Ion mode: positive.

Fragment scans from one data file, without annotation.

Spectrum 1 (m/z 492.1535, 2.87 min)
209.0808(1.00)
191.0702(0.09)

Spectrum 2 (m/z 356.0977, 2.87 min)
356.0977(1.00)
355.1024(0.12)

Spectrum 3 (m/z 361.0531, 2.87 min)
361.0530(1.00)

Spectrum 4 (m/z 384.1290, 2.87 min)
384.1290(1.00)

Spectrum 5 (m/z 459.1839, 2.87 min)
459.1838(1.00)
455.1899(0.05)

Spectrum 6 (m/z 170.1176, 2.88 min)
170.1176(1.00)
169.1225(0.05)

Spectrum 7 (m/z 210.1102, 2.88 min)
210.1101(1.00)

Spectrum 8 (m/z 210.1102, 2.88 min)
210.1103(1.00)
192.0730(0.03)
119.1625(0.02)

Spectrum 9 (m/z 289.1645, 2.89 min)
289.1646(1.00)

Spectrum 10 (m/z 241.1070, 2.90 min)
241.1071(1.00)

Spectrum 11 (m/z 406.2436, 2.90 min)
406.2436(1.00)

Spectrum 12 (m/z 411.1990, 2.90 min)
411.1989(1.00)

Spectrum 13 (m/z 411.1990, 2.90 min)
411.1990(1.00)

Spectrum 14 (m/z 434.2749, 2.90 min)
434.2747(1.00)

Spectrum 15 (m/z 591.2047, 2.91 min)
591.2048(1.00)

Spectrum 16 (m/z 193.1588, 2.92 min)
193.1587(1.00)

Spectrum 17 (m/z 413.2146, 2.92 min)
413.2145(1.00)

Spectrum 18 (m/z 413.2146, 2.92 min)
413.2150(1.00)
72.8860(0.06)
184.9284(0.03)
128.1180(0.03)
178.0542(0.03)

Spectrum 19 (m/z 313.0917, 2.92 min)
313.0917(1.00)

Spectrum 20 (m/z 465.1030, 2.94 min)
465.1031(1.00)

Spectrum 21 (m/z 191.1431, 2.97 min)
191.1431(1.00)

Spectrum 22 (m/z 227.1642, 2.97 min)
227.1642(1.00)

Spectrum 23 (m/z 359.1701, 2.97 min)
359.1702(1.00)

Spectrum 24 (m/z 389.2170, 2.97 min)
389.2170(1.00)

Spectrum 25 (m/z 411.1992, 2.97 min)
411.1991(1.00)

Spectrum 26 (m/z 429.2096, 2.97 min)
429.2097(1.00)

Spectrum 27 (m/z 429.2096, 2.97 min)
429.2101(1.00)
411.1988(0.70)
131.0161(0.03)
51.8977(0.03)
411.1540(0.03)

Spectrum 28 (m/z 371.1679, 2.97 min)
371.1679(1.00)

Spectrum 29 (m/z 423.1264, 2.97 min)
423.1264(1.00)

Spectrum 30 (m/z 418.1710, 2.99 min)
418.1710(1.00)
417.1736(0.04)

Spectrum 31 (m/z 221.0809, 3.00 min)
221.0808(1.00)
217.0861(0.03)

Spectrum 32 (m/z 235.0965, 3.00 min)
235.0965(1.00)

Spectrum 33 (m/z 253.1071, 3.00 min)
253.1070(1.00)

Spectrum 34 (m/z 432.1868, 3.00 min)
432.1867(1.00)

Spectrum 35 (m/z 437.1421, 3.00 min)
437.1419(1.00)

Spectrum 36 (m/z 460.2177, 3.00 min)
460.2175(1.00)

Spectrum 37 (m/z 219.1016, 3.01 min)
219.1017(1.00)
217.1068(0.05)

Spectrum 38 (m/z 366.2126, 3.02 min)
366.2128(1.00)

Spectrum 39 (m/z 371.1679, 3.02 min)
371.1678(1.00)

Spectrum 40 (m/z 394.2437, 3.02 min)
394.2437(1.00)

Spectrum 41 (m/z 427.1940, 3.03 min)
427.1942(1.00)

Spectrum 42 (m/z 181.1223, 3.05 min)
181.1223(1.00)

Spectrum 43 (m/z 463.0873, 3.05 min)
463.0873(1.00)

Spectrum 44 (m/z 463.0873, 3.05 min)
287.0551(1.00)
463.0876(0.14)

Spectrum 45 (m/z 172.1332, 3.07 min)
172.1331(1.00)

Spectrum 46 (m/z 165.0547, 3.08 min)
165.0547(1.00)

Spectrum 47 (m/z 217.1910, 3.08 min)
217.1911(1.00)

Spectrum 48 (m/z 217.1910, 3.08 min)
173.1169(1.00)
172.1328(0.77)
83.8682(0.51)
155.1064(0.51)
173.0814(0.45)
201.0930(0.44)
109.1017(0.43)

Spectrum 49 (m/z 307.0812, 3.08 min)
307.0812(1.00)

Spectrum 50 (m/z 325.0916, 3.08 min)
325.0918(1.00)

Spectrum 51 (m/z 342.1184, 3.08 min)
342.1185(1.00)

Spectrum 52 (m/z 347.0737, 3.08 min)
347.0738(1.00)

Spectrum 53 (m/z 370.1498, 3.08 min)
370.1497(1.00)
369.1527(0.04)

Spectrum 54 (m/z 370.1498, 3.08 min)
96.8377(1.00)
74.8732(0.85)
135.5009(0.81)
300.9638(0.80)
103.3844(0.79)
240.2484(0.79)
96.8323(0.78)
56.7661(0.76)
128.2958(0.75)
58.2162(0.72)
67.5113(0.72)
87.5605(0.71)
51.4535(0.70)

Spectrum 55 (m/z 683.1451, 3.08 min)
683.1454(1.00)

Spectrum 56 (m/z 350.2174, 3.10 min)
350.2172(1.00)

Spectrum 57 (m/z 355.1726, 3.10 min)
355.1725(1.00)

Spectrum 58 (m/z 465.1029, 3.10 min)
465.1030(1.00)

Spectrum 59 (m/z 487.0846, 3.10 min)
487.0843(1.00)

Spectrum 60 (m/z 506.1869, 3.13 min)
506.1870(1.00)
503.1901(0.02)

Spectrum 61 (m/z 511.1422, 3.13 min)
511.1422(1.00)

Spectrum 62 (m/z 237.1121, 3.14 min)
237.1121(1.00)
233.1171(0.04)

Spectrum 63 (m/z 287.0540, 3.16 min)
287.0538(1.00)

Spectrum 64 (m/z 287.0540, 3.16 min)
287.0552(1.00)
153.0184(0.01)

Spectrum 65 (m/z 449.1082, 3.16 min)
449.1085(1.00)

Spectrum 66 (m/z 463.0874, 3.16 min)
463.0876(1.00)

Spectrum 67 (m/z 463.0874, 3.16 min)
287.0551(1.00)
463.0875(0.10)

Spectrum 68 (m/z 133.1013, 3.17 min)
133.1013(1.00)

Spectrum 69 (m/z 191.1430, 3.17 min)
191.1430(1.00)

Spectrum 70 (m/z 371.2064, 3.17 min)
371.2064(1.00)

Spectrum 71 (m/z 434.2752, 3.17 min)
434.2750(1.00)

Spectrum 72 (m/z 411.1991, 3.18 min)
411.1990(1.00)

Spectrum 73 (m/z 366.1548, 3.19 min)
366.1548(1.00)

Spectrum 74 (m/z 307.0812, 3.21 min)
307.0813(1.00)
